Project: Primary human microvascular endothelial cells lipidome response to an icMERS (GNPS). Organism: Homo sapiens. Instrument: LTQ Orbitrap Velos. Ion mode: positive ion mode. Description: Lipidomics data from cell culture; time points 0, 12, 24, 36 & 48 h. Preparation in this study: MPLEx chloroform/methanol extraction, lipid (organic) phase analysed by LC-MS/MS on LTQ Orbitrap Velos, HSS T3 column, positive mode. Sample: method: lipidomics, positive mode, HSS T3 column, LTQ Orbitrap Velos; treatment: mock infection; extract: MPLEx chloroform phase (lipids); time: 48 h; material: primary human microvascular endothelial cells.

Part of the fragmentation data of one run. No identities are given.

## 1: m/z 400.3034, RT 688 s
++++ (60-100%): m/z 383.2506
++ (5-25%): m/z 300.1701 299.1625
+ (0-5%): m/z 199.0693

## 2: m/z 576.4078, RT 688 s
++++ (60-100%): m/z 133.0854 278.2180
+++ (25-60%): m/z 234.1924 233.1890 277.2151 121.0642 165.0903 147.0802
++ (5-25%): m/z 166.0934 134.0889 122.0675 177.1109 90.0625 148.0838 209.1171 149.0962 248.9790 540.5388
+ (0-5%): m/z 274.0963 551.6636 491.6792 240.0635 205.2560 185.7992

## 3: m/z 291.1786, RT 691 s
++++ (60-100%): m/z 235.0623
+++ (25-60%): m/z 273.1642 179.0676 151.0558
++ (5-25%): m/z 169.1478 133.1459 229.2829
+ (0-5%): m/z 89.1236 109.1477 245.2573 149.1313 249.2244 203.1677 233.2415 247.2283 221.2216 207.0944

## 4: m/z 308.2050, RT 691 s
++++ (60-100%): m/z 291.2444
+++ (25-60%): m/z 290.2571
++ (5-25%): m/z 207.2139 224.2451 273.2213 252.1927 250.2581 272.2083 280.2936
+ (0-5%): m/z 149.1870 225.1916 150.1524 125.1347 124.0730 163.1304 264.1296 234.2389 248.2435 263.2237 169.1941 291.8594 198.1815 119.1337 222.2346 220.2065 173.2056 212.2300 276.2418 299.2744 119.9957 205.2568

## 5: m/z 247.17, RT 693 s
++++ (60-100%): m/z 247.1681
+++ (25-60%): m/z 177.0902 191.1058
++ (5-25%): m/z 149.0591 229.1577 201.1266 163.1111 149.0955 135.0799 163.0746 173.0953 203.1421
+ (0-5%): m/z 175.1110 219.1370 125.0955 187.1110 159.0798 107.0849 200.1187 151.0746 121.0641 189.1268 163.1478 147.0800 177.1621 161.0957 191.1781 177.1258 205.1217 121.1004 135.1165 149.1321 107.0483 145.0640 109.1005 174.1033

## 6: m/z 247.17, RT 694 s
++++ (60-100%): m/z 229.1394 191.1079 177.0975
+++ (25-60%): m/z 107.0722
++ (5-25%): m/z 149.1095 219.1424 125.1339 135.0663 203.2090 189.1961 151.1293 205.1327 201.1353 175.1974 187.1247
+ (0-5%): m/z 123.1287 124.1219 229.8358 121.1037 109.1248 137.1005

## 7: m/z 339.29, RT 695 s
++++ (60-100%): m/z 321.2832
+++ (25-60%): m/z 283.1214
++ (5-25%): m/z 217.1230 303.2057 293.2556 151.1444
+ (0-5%): m/z 269.1189 322.3343 149.0839 285.2485 197.2435 109.0923 123.0848 265.1956 279.2028

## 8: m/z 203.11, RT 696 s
++++ (60-100%): m/z 161.0955
+++ (25-60%): m/z 175.1110
+ (0-5%): m/z 175.0751 135.0799 147.0798

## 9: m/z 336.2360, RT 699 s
++++ (60-100%): m/z 318.2512
+++ (25-60%): m/z 196.1765
++ (5-25%): m/z 195.1067 319.3066 291.2889 280.2551 304.1029 122.0786 276.2646 230.1885 89.0775 266.3028 281.1678 301.3038 177.2009 300.3025 133.1311 119.0386 278.1042
+ (0-5%): m/z 152.1953 134.1408 206.1919 252.3094 274.3389 217.9972 222.1479 224.1646 309.2506 124.1325 259.1985 150.1518 277.1682 207.2221 147.8578 182.2325 210.1013

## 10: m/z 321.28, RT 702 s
++++ (60-100%): m/z 303.2654
+++ (25-60%): m/z 321.2835
++ (5-25%): m/z 285.2340 263.2481 233.2299 203.1760 209.1508 235.1718 265.2494 275.2590 123.1258 221.1731 151.1057 109.1145 243.2344 119.1357 261.3037 149.0720
+ (0-5%): m/z 137.0987 139.0997 195.1423 177.1642 179.1920 219.2492 223.1994 183.1463 247.2194 251.2396 237.1287 205.2285 163.1455 293.3475 225.2033 167.1981 220.2726 291.2644

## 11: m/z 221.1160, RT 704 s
++++ (60-100%): m/z 221.1164
+++ (25-60%): m/z 165.0539 179.1059
+ (0-5%): m/z 203.1059 193.1216 137.0591 161.0954 175.1109 151.0746

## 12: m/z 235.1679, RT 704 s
++++ (60-100%): m/z 235.1682
+++ (25-60%): m/z 165.0903
++ (5-25%): m/z 151.0747 179.1059 217.1578 97.1005 137.0591 161.0955 123.0435 193.1216 207.1734
+ (0-5%): m/z 175.1111 189.1630 147.0799 149.0591 135.0799 133.1007 139.0747 113.0591 137.0956 111.1163 95.0848 151.1108 179.1425 193.1577 123.1162 189.1265 175.1473 123.0798 217.1209 133.0643 119.0852 149.0956 109.1003 147.1165 177.0904

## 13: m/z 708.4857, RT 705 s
++++ (60-100%): m/z 133.0853
+++ (25-60%): m/z 278.2184 277.2152 233.1889
++ (5-25%): m/z 234.1923 134.0886 165.0904 177.1116 121.0642 147.0799 131.0699 209.1164 167.1061 90.0626 166.0936
+ (0-5%): m/z 191.1054 122.0683 148.0829 149.0956 653.2435 322.2446 267.2484 410.4626 517.9468 236.0695 567.7959 203.9029 441.7125 206.1905 182.8975

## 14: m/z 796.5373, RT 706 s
++++ (60-100%): m/z 233.1890 133.0853 277.2151
+++ (25-60%): m/z 121.0642 147.0799
++ (5-25%): m/z 165.0905 149.0954 177.1115 131.0697 177.1268 163.1111 135.0800
+ (0-5%): m/z 259.2041 209.1168 119.0850 119.0487 191.1057 275.2357 159.1163 247.2049 193.1209 175.0964 117.0908 135.1164 91.0536 163.0747 149.1315 93.0693 118.0771

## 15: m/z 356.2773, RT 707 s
++++ (60-100%): m/z 227.1190
+++ (25-60%): m/z 339.2900
++ (5-25%): m/z 234.1160 321.2598
+ (0-5%): m/z 300.2373 233.1401 320.3051 337.7175

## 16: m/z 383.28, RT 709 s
++++ (60-100%): m/z 271.1527
+++ (25-60%): m/z 165.0903 121.0641 133.0853
++ (5-25%): m/z 119.0486 209.1163 149.0591 383.2798 277.2153 261.1473 149.0226 233.1889 163.1111 177.1111 183.1009 147.0797 111.0434 191.1061
+ (0-5%): m/z 235.0953 149.0953 205.1216 227.1270 177.0904 219.1373 327.0769 233.1524 313.1790 297.0392 243.1367 135.0796 95.0846 327.1749

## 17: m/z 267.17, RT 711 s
++++ (60-100%): m/z 211.0974
++ (5-25%): m/z 249.2313 155.0452 231.2254 209.2486 99.0145
+ (0-5%): m/z 221.2057 109.1346 225.1979

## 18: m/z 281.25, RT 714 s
++++ (60-100%): m/z 263.2486
+++ (25-60%): m/z 245.2288 207.1168
++ (5-25%): m/z 223.1980 205.1582 123.1456 206.1232 151.0799 221.2242 235.2439 225.1534 145.1510 197.2418 165.1418 149.1146 264.2560 137.0914
+ (0-5%): m/z 169.1172 239.1907 150.0471 189.1823 97.1203 193.1706 135.1707 253.2126 141.1547 211.1368 155.1812 195.1908 167.2107 83.0840 153.1798 177.2140 203.1876

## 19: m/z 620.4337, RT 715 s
++++ (60-100%): m/z 133.0854
+++ (25-60%): m/z 278.2186 277.2153 234.1924 233.1891 177.1115
++ (5-25%): m/z 565.2092 134.0888 165.0905 121.0641 209.1163 147.0799 166.0934 178.1147 122.0680 221.1384 322.2444 509.1488 131.0701 191.1061 259.2050 90.0626
+ (0-5%): m/z 210.1192 377.0526 148.0834 260.2082 175.0968 604.4101 492.2878 321.2394 194.1257 149.0956 167.1044 433.1256 474.7485 98.8647

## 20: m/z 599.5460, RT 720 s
++++ (60-100%): m/z 487.4404
+++ (25-60%): m/z 460.4237
++ (5-25%): m/z 581.4736 348.2575 140.1130
+ (0-5%): m/z 488.1237 374.3345

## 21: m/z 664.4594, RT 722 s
++++ (60-100%): m/z 133.0853
+++ (25-60%): m/z 278.2182 277.2151 233.1890 234.1925
++ (5-25%): m/z 177.1114 165.0904 134.0886 121.0642 147.0798 166.0935 563.3680 209.1159 131.0697 178.1148 122.0676 148.0834 260.2079 191.1059 175.0957 581.3802
+ (0-5%): m/z 149.0954 322.2449 210.1197 259.2047 211.1321 221.1375 648.4406 167.1058 192.1089 321.2406 163.1113 276.2393 304.2345 647.4235 193.1212

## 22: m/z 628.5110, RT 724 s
++++ (60-100%): m/z 516.4403
++ (5-25%): m/z 489.3877 517.4064 515.6647 611.4246 140.0774 474.4092
+ (0-5%): m/z 610.5007 377.2741 490.3791

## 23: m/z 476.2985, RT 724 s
++++ (60-100%): m/z 191.1059
++ (5-25%): m/z 135.0798 173.0953 323.1625
+ (0-5%): m/z 140.1430 364.2549 476.2995 161.0959 309.2038

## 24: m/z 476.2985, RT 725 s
++++ (60-100%): m/z 191.0910 459.2750
++ (5-25%): m/z 309.1896 458.4940 235.0743
+ (0-5%): m/z 441.2996 420.2388 403.2895 173.1121 385.2637 364.3275 457.4000

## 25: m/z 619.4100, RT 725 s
++++ (60-100%): m/z 133.0853 277.2150 559.3815
+++ (25-60%): m/z 447.2567 177.1113 165.0903 233.1890
++ (5-25%): m/z 321.2407 209.1165 121.0642 193.0486 149.0226 221.1374 131.0697 191.1058 359.2046 259.2047 533.1033 403.2328 235.1317 103.0382 175.0957 147.0797 507.3872 303.2300 244.2633 211.1324 515.3562
+ (0-5%): m/z 253.1422 255.1589 341.0659 265.1614 167.1060 315.1776 201.1102 297.1691

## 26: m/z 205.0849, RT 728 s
++++ (60-100%): m/z 149.0349
++ (5-25%): m/z 135.1729 187.2061 121.1581 109.1503
+ (0-5%): m/z 159.0898

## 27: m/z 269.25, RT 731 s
++++ (60-100%): m/z 233.2198 251.1731
+++ (25-60%): m/z 127.0873 123.1133 109.0900
++ (5-25%): m/z 137.1032 191.1425 163.1408 177.1656 225.2170 223.1988 149.0786 213.1085 151.1438 165.2132 209.1193 193.2120
+ (0-5%): m/z 207.1940 155.1487 205.2464 211.1992 167.1168 97.1124 227.2173 241.2701 195.1500 147.0991 181.2299 169.1196 141.1038 121.0601 83.0893 135.1730 185.1856

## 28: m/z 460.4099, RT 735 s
++++ (60-100%): m/z 348.2940
+++ (25-60%): m/z 321.2708
++ (5-25%): m/z 140.1256 347.3284 349.2554
+ (0-5%): m/z 443.2365

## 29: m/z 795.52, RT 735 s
++++ (60-100%): m/z 133.0854 277.2152
+++ (25-60%): m/z 233.1890
++ (5-25%): m/z 177.1114 165.0905 121.0642 147.0799 131.0698 259.2047 149.0954 175.0956 191.1057 321.2413 209.1163 275.2358 193.1217
+ (0-5%): m/z 221.1375 247.2051 103.0383 167.1058 211.1319 303.2309 163.1107 235.1330 117.0905 114.0545 795.5103 648.4273

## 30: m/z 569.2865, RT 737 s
++++ (60-100%): m/z 560.1863 325.1910 285.1417
+++ (25-60%): m/z 135.0665 327.2059
++ (5-25%): m/z 560.9292 265.1076 497.0981 486.3158 457.2340 551.4071 283.1158 173.0938
+ (0-5%): m/z 485.3232 552.3528 159.0788 497.9152 487.2798 509.3655 191.1352 538.6546 475.4046 502.7418 550.3203 149.0422 557.4052

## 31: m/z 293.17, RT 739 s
++++ (60-100%): m/z 275.2383 109.1294 127.1293
+++ (25-60%): m/z 237.1468 149.0348
++ (5-25%): m/z 257.2301 167.1673 247.2030 123.1047 219.1358 209.1515 235.2967 195.1215 265.2782 233.1808 151.1732 181.1453 177.2204
+ (0-5%): m/z 229.2538 153.1675 155.1480 251.1780 223.1783 276.3298 221.2519 179.1487 217.2267 139.1706 274.2767 201.2071 261.2907 207.2013 169.2166 171.0915 183.1021 173.1927

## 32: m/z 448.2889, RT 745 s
++++ (60-100%): m/z 390.2628
++ (5-25%): m/z 439.8062 430.3817 431.3830 300.2616 403.3139 440.4678 342.2072 290.2792
+ (0-5%): m/z 336.2957 392.3512 300.9300 309.3406 364.2617 393.0730 308.2517 385.4047 413.3507 289.2232 391.3458 140.1306 371.3665 165.0754 115.0887 227.2450

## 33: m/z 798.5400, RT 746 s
++++ (60-100%): m/z 133.0854
+++ (25-60%): m/z 277.2151 278.2183 177.1113 233.1893
++ (5-25%): m/z 134.0888 234.1925 279.2210 165.0905 227.1996 121.0641 131.0697 798.5504 175.0959 178.1149 147.0795 781.5098 166.0937 191.1052 135.0900 321.2404 260.2086 209.1158
+ (0-5%): m/z 221.1375 149.0954 322.2441 235.1944 259.2039 148.0843 132.0734 235.1316 323.2555 193.1215 275.2376 192.1099 179.1163

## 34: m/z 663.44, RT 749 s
++++ (60-100%): m/z 646.4056 603.4197
++ (5-25%): m/z 607.4106 551.4057 655.0745
+ (0-5%): m/z 550.3803

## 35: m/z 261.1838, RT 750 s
++++ (60-100%): m/z 243.1624 191.1054
+++ (25-60%): m/z 177.1063
++ (5-25%): m/z 205.1277 149.0949 163.1499 203.1069 135.0539 201.1681 139.1844 187.0929 215.2211 233.1798 175.2172 189.2296 217.1404 173.1940
+ (0-5%): m/z 219.2714 137.1193 121.0560 151.1499 244.2751 225.2724

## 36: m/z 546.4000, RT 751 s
++++ (60-100%): m/z 529.4249
+++ (25-60%): m/z 538.0235
++ (5-25%): m/z 417.2628 528.7526
+ (0-5%): m/z 474.9493 425.3313 457.3721 235.2138 485.3416 277.2648

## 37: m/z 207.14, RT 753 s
++++ (60-100%): m/z 189.1716
+++ (25-60%): m/z 123.1531 119.0474
++ (5-25%): m/z 165.0736 163.1967 135.1407 121.1317 179.1750 147.1214 105.0427
+ (0-5%): m/z 133.0942 193.0735 81.0655 171.1733

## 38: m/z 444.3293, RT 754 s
++++ (60-100%): m/z 315.1789
+++ (25-60%): m/z 133.0854 165.0905 121.0642 277.2152
++ (5-25%): m/z 209.1165 233.1891 177.1115 427.3039 227.1267 271.1532 147.0799
+ (0-5%): m/z 321.2419

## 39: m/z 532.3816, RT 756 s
++++ (60-100%): m/z 133.0854 278.2184
+++ (25-60%): m/z 165.0904 277.2153 121.0642 234.1926 404.2347 233.1891 177.1115 134.0887
++ (5-25%): m/z 166.0937 209.1163 516.3599 210.1199 147.0799 403.2310 322.2450 122.0676 178.1150 148.0834
+ (0-5%): m/z 260.2081 316.1824 315.1790 360.2082 321.2409 221.1372 149.0955 191.1061 131.0700 359.2052 272.1565 192.1089 271.1537 259.2041 222.1394 167.1065

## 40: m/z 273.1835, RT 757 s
++++ (60-100%): m/z 255.1895
++ (5-25%): m/z 217.1957 149.1328 203.1927 245.2281
+ (0-5%): m/z 215.2156 256.2541 135.1432 231.1953 229.2589 151.1936 199.1858
